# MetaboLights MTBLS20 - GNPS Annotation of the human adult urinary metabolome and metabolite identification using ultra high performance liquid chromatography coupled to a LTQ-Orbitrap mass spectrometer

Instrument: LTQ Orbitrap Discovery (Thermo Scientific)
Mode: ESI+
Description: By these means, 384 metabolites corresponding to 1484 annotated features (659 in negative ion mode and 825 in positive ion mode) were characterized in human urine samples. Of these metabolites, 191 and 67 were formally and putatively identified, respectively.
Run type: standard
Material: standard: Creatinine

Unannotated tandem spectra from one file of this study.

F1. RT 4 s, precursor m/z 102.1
102.1 ... 7, 102.1 ... 3, 90.5 ... 6, 86.2 ... 4, 84.1 ... 9, 81.5 ... 38, 80.5 ... 9, 80.3 ... 3, 79.3 ... 3, 78.2 ... 3, 70.0 ... 21, 67.6 ... 3, 64.8 ... 2, 61.0 ... 3, 61.0 ... 100, 54.7 ... 3, 53.3 ... 2

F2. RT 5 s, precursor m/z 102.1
97.6 ... 2, 90.5 ... 4, 86.2 ... 4, 86.1 ... 3, 84.1 ... 8, 81.5 ... 39, 80.5 ... 9, 77.6 ... 3, 75.0 ... 3, 70.0 ... 13, 62.6 ... 3, 61.0 ... 100, 60.5 ... 2, 59.9 ... 3, 57.9 ... 3, 57.0 ... 3, 54.5 ... 2, 53.6 ... 2

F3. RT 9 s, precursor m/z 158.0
158.0 ... 96, 155.1 ... 4, 135.4 ... 3, 120.9 ... 3, 117.0 ... 100, 107.0 ... 25, 105.0 ... 3, 102.9 ... 3, 98.8 ... 3, 86.4 ... 3, 86.2 ... 4, 86.2 ... 3, 86.2 ... 4, 80.5 ... 8, 79.0 ... 13, 78.0 ... 3, 76.3 ... 3, 67.7 ... 3

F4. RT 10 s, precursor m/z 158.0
151.8 ... 4, 117.0 ... 100, 107.0 ... 28, 92.8 ... 3, 86.2 ... 4, 84.6 ... 3, 80.6 ... 3, 80.5 ... 4, 80.5 ... 4, 79.0 ... 13, 77.9 ... 3, 73.0 ... 5, 68.8 ... 3, 64.1 ... 3, 59.0 ... 4, 58.9 ... 4, 58.8 ... 3, 51.7 ... 3

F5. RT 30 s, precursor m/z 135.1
135.1 ... 2, 123.6 ... 15, 123.5 ... 6, 117.1 ... 38, 114.5 ... 100, 114.5 ... 44, 112.0 ... 2, 103.0 ... 17, 103.0 ... 6, 94.0 ... 64, 94.0 ... 25, 89.1 ... 40, 89.0 ... 2, 81.5 ... 3, 80.5 ... 2, 73.1 ... 14

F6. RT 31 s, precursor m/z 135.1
123.6 ... 16, 123.5 ... 8, 117.1 ... 37, 114.5 ... 100, 114.5 ... 42, 103.0 ... 17, 103.0 ... 7, 94.0 ... 67, 94.0 ... 23, 89.1 ... 41, 86.2 ... 2, 80.5 ... 2, 73.1 ... 14, 61.0 ... 2

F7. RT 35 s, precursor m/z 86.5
86.5 ... 51, 86.2 ... 4, 83.0 ... 24, 81.5 ... 7, 80.5 ... 9, 77.6 ... 3, 77.5 ... 8, 75.0 ... 22, 72.2 ... 3, 71.0 ... 4, 66.0 ... 100, 62.5 ... 5, 61.0 ... 5, 57.0 ... 24, 55.9 ... 3, 55.5 ... 9, 53.9 ... 3, 52.3 ... 3

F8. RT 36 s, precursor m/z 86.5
86.5 ... 24, 86.2 ... 7, 83.0 ... 27, 80.5 ... 13, 77.5 ... 5, 75.0 ... 26, 66.0 ... 100, 62.4 ... 4, 61.1 ... 4, 57.0 ... 26, 57.0 ... 5, 55.5 ... 10, 53.5 ... 4

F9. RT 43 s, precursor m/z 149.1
149.1 ... 9, 141.5 ... 4, 131.1 ... 21, 128.0 ... 8, 123.6 ... 4, 117.1 ... 11, 111.8 ... 4, 103.1 ... 18, 103.0 ... 100, 82.5 ... 4, 81.5 ... 4, 80.5 ... 13, 73.1 ... 51, 70.0 ... 4, 67.2 ... 4, 61.0 ... 6, 59.0 ... 19, 52.9 ... 4

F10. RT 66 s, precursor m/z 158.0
158.2 ... 5, 158.0 ... 99, 151.2 ... 4, 132.3 ... 3, 119.0 ... 3, 117.0 ... 100, 110.0 ... 3, 108.4 ... 3, 107.0 ... 31, 86.2 ... 4, 84.2 ... 3, 80.5 ... 9, 79.0 ... 11, 66.3 ... 3, 61.8 ... 3, 54.7 ... 3, 54.6 ... 3, 54.3 ... 3

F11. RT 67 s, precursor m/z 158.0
117.0 ... 100, 113.5 ... 5, 107.0 ... 31, 94.5 ... 3, 89.5 ... 4, 87.5 ... 4, 86.2 ... 5, 86.2 ... 5, 81.5 ... 6, 80.5 ... 6, 79.0 ... 15, 73.0 ... 3, 69.3 ... 4, 66.5 ... 4, 64.6 ... 4, 63.3 ... 4, 62.6 ... 4, 50.1 ... 4

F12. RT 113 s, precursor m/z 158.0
158.2 ... 4, 158.0 ... 95, 153.2 ... 3, 149.9 ... 3, 143.9 ... 3, 119.8 ... 3, 117.6 ... 3, 117.0 ... 100, 107.0 ... 28, 105.6 ... 3, 86.2 ... 4, 86.2 ... 4, 86.2 ... 4, 81.3 ... 3, 79.0 ... 9, 75.2 ... 3, 74.0 ... 3

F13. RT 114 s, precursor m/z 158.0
153.6 ... 4, 117.0 ... 100, 107.0 ... 30, 96.4 ... 4, 88.3 ... 3, 86.5 ... 4, 86.2 ... 7, 86.2 ... 6, 81.8 ... 4, 80.5 ... 6, 79.3 ... 4, 79.0 ... 11, 74.6 ... 4, 73.0 ... 4, 67.1 ... 3, 66.2 ... 4, 56.9 ... 4, 56.4 ... 4
